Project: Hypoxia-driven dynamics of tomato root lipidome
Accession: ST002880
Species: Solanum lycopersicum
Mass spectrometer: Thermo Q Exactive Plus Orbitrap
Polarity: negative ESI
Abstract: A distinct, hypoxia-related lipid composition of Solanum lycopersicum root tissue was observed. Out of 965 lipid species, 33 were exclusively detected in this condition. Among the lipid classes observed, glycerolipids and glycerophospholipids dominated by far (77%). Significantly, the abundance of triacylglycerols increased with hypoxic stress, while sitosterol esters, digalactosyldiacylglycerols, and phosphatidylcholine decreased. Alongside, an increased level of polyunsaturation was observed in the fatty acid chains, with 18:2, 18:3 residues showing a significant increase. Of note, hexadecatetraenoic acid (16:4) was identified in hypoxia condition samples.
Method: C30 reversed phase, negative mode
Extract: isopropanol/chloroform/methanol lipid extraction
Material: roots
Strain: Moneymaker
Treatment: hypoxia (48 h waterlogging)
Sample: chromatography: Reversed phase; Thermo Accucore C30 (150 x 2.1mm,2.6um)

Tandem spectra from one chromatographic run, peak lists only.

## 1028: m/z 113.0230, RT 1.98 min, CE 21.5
m/z 68.994  999.

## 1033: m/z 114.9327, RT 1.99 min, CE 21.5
m/z 114.933  999 / 99.924  775 / 97.930  98 / 68.994  90.

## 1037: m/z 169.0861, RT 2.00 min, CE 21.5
m/z 169.086  323 / 125.096  999 / 112.945  64 / 70.096  157 / 70.091  424.

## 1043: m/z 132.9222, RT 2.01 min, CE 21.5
m/z 132.922  191 / 116.919  49 / 115.919  999 / 100.932  67.

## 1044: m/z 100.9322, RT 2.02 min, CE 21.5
m/z 100.932  999 / 72.106  6 / 50.005  6.

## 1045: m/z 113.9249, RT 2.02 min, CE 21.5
m/z 113.925  999 / 105.038  20 / 97.930  105 / 69.998  204 / 68.994  198.

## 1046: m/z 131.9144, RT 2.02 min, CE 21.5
m/z 115.919  999 / 100.932  44 / 99.924  256.

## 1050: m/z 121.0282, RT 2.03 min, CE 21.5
m/z 121.028  999 / 70.618  194.

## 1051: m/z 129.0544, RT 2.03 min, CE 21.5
m/z 129.055  756 / 116.927  368 / 99.924  999 / 72.939  328.

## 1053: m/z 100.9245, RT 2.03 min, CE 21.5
m/z 101.023  9 / 100.967  10 / 100.960  7 / 100.932  999 / 100.925  809 / 100.901  8 / 100.893  9 / 99.924  503.

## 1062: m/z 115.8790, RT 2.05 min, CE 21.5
m/z 99.924  999 / 71.160  105.

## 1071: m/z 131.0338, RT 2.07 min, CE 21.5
m/z 131.034  101 / 113.925  885 / 99.924  999 / 87.044  228 / 85.064  62.
